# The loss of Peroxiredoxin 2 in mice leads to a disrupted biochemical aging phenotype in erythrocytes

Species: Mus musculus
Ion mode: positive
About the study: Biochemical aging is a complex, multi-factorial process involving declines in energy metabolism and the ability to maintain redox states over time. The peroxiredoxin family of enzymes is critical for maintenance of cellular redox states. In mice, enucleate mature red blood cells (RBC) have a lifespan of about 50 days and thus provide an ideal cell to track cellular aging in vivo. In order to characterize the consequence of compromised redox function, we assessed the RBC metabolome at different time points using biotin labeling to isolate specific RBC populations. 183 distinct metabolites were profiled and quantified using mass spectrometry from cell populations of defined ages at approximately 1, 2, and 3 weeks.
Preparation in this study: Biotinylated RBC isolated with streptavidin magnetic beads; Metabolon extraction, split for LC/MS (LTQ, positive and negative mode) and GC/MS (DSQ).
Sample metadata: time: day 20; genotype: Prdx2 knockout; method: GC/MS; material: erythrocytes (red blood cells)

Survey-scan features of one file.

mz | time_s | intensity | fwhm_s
56.1 | 784 | 1.4e5 | 1
85.1 | 784 | 1.2e5 | 2
117.2 | 784 | 1.1e5 | 1
79.1 | 784 | 1.0e5 | 1
134.2 | 784 | 9.4e4 | 1
78.1 | 784 | 9.3e4 | 1
106.1 | 784 | 9.0e4 | 1
70.2 | 784 | 8.7e4 | 2
115.2 | 784 | 7.9e4 | 2
328.5 | 784 | 7.6e4 | 1
67.1 | 784 | 6.6e4 | 2
330.2 | 784 | 1.2e5 | 2
265.1 | 785 | 6.8e4 | 1
146.1 | 785 | 8.6e4 | 1
204.7 | 785 | 7.2e4 | 1
96.1 | 786 | 8.5e4 | 3
325.1 | 786 | 6.6e4 | 4
71.1 | 787 | 1.1e5 | 1
70.1 | 787 | 9.5e4 | 1
299.1 | 787 | 9.2e4 | 2
221.2 | 787 | 6.8e4 | 6
133.0 | 787 | 9.3e4 | 4
72.2 | 788 | 1.0e5 | 3
280.6 | 788 | 8.8e4 | 4
131.2 | 789 | 7.1e4 | 2
191.2 | 789 | 1.2e5 | 4
264.9 | 789 | 8.0e4 | 1
95.9 | 789 | 7.0e4 | 3
209.1 | 790 | 1.6e5 | 4
79.3 | 790 | 7.9e4 | 1
81.2 | 790 | 7.3e4 | 1
131.2 | 790 | 6.8e4 | 1
299.1 | 790 | 8.3e4 | 2
192.9 | 791 | 6.4e4 | 2
69.2 | 792 | 8.7e4 | 1
131.1 | 793 | 9.2e4 | 3
72.3 | 794 | 1.3e5 | 3
190.8 | 795 | 8.6e4 | 3
148.2 | 795 | 8.0e4 | 3
342.2 | 795 | 6.9e4 | 3
133.2 | 795 | 1.4e5 | 1
311.4 | 795 | 9.8e4 | 6
96.1 | 795 | 9.3e4 | 2
221.2 | 795 | 1.1e5 | 3
93.1 | 795 | 8.5e4 | 5
132.4 | 795 | 8.2e4 | 2
429.2 | 795 | 6.6e4 | 2
343.2 | 795 | 6.4e4 | 2
281.3 | 796 | 2.7e5 | 3
280.6 | 796 | 9.0e4 | 1
267.1 | 796 | 6.5e4 | 3
282.2 | 796 | 1.3e5 | 1
193.0 | 796 | 9.9e4 | 4
299.2 | 797 | 9.1e4 | 2
146.5 | 797 | 6.5e4 | 2
96.3 | 798 | 6.5e4 | 2
205.2 | 798 | 7.8e4 | 6
203.7 | 798 | 6.5e4 | 1
355.2 | 799 | 8.0e4 | 2
133.2 | 799 | 8.3e4 | 2
193.5 | 800 | 8.4e4 | 2
209.3 | 800 | 7.6e4 | 2
313.1 | 800 | 7.0e4 | 2
135.1 | 800 | 7.8e4 | 1
267.2 | 801 | 9.7e4 | 1
77.1 | 801 | 6.5e4 | 1
206.6 | 801 | 1.9e5 | 2
429.1 | 802 | 7.3e4 | 1
146.5 | 802 | 1.3e5 | 2
205.2 | 802 | 6.6e4 | 3
342.1 | 802 | 8.5e4 | 3
191.2 | 802 | 1.2e5 | 4
340.8 | 802 | 1.1e5 | 4
92.9 | 803 | 6.9e4 | 3
133.3 | 803 | 6.4e4 | 2
341.2 | 803 | 1.7e5 | 3
132.3 | 803 | 6.9e4 | 3
76.8 | 803 | 7.6e4 | 1
299.2 | 803 | 1.1e5 | 3
312.3 | 803 | 7.2e4 | 7
206.3 | 804 | 1.6e5 | 4
253.2 | 804 | 6.8e4 | 3
93.1 | 804 | 6.6e4 | 4
95.2 | 805 | 6.9e4 | 2
283.1 | 806 | 7.6e4 | 8
311.4 | 806 | 1.3e5 | 7
205.1 | 806 | 7.0e4 | 3
135.1 | 806 | 7.7e4 | 1
129.2 | 806 | 6.5e4 | 2
77.1 | 807 | 6.7e4 | 2
54.8 | 807 | 7.5e4 | 2
86.1 | 807 | 6.3e4 | 2
355.1 | 808 | 7.0e4 | 2
149.1 | 808 | 6.8e4 | 3
77.2 | 809 | 7.8e4 | 2
55.2 | 810 | 8.3e4 | 3
341.3 | 810 | 7.4e4 | 2
133.0 | 810 | 1.2e5 | 7
131.1 | 810 | 6.9e4 | 1
146.8 | 811 | 1.6e5 | 1
